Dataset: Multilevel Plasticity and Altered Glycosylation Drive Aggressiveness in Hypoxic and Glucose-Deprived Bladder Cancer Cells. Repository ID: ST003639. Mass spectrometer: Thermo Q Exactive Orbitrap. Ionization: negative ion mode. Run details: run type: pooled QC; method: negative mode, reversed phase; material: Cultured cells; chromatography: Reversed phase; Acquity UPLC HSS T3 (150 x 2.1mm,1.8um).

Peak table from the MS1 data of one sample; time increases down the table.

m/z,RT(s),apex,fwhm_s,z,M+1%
178.904,327,1.2e5,237,-,-
199.170,327,1.1e5,8,-,-
320.903,327,1.0e5,303,-,-
154.974,327,9.6e4,25,-,-
178.991,327,9.5e4,26,-,-
171.871,327,8.7e4,60,-,-
124.890,329,4.3e5,368,-,-
195.894,329,3.9e5,304,-,-
138.906,329,3.6e5,338,-,-
145.862,329,2.9e5,202,-,-
198.890,329,2.4e5,303,-,-
155.026,329,2.2e5,492,-,-
135.912,329,2.2e5,431,-,-
682.217,329,1.3e5,5,-,-
92.919,329,1.2e5,292,-,-
325.166,329,1.1e5,5,-,-
340.989,329,1.1e5,6,-,-
189.842,329,1.0e5,8,-,-
178.964,329,9.2e4,29,-,-
308.770,329,8.9e4,109,-,-
270.208,330,4.7e5,7,-,-
230.986,330,3.5e5,8,-,-
223.029,330,2.9e5,6,-,-
357.979,330,2.6e5,8,-,-
405.012,330,1.9e5,5,-,-
327.035,330,1.8e5,6,-,-
240.059,330,1.7e5,7,-,-
124.885,330,1.0e5,43,-,-
149.912,330,7.0e4,9,-,-
187.874,331,1.9e5,16,-,-
197.963,331,8.7e4,33,-,-
137.035,331,7.9e4,91,-,-
243.904,333,1.2e5,226,-,-
276.897,333,1.0e5,63,-,-
208.872,333,6.3e4,8,-,-
174.963,334,1.2e5,9,-,-
370.839,334,7.6e4,17,-,-
174.949,335,1.1e5,24,-,-
185.082,335,9.6e4,35,-,-
353.850,335,8.4e4,32,-,-
122.987,335,7.2e4,10,-,-
324.880,335,6.1e4,8,-,-
151.986,335,5.9e4,10,-,-
214.864,337,1.8e5,17,-,-
467.836,337,1.0e5,66,-,-
189.844,337,9.8e4,9,-,-
190.915,337,9.3e4,9,-,-
518.833,337,8.8e4,61,-,-
326.852,337,8.5e4,165,-,-
318.907,337,8.3e4,51,-,-
328.837,337,7.6e4,10,-,-
464.823,337,7.3e4,24,-,-
389.893,337,7.1e4,12,-,-
534.806,337,7.1e4,53,-,-
253.145,338,3.5e5,8,-,-
197.020,338,1.9e5,8,-,-
174.945,338,1.8e5,18,-,-
255.161,338,1.5e5,9,-,-
311.871,338,8.9e4,67,-,-
538.749,338,5.7e4,10,-,-
312.855,339,2.3e5,275,-,-
241.911,339,2.1e5,316,-,-
176.961,339,1.6e5,14,-,-
242.916,339,7.9e4,34,-,-
353.871,339,6.8e4,39,-,-
387.842,339,5.6e4,7,-,-
174.948,340,1.5e5,38,-,-
295.156,340,1.3e5,5,-,-
369.873,340,1.2e5,334,-,-
264.874,340,7.2e4,55,-,-
326.843,340,6.7e4,22,-,-
174.970,342,2.1e5,16,-,-
97.011,342,1.7e5,451,-,-
94.994,342,1.4e5,8,-,-
482.811,342,7.0e4,8,-,-
256.839,342,6.7e4,20,-,-
175.951,343,8.6e4,144,-,-
154.900,343,6.4e4,21,-,-
187.134,344,5.6e5,8,-,-
388.875,344,2.5e5,274,-,-
186.856,344,8.1e4,63,-,-
438.823,344,7.0e4,54,-,-
372.989,346,7.6e4,12,-,-
408.790,346,7.5e4,18,-,-
165.040,346,6.4e4,24,-,-
146.955,346,5.5e4,11,-,-
190.919,346,5.3e4,10,-,-
123.008,346,5.3e4,13,-,-
174.968,347,2.8e5,21,-,-
214.897,347,2.2e5,34,-,-
215.165,347,1.7e5,7,-,-
190.943,347,1.3e5,27,-,-
146.948,347,1.3e5,27,-,-
454.822,347,1.0e5,64,-,-
290.935,347,9.8e4,368,-,-
283.265,347,7.8e4,14,-,-
278.909,347,7.1e4,8,-,-
305.910,347,6.4e4,12,-,-
309.868,347,6.3e4,14,-,-
187.929,347,6.0e4,12,-,-
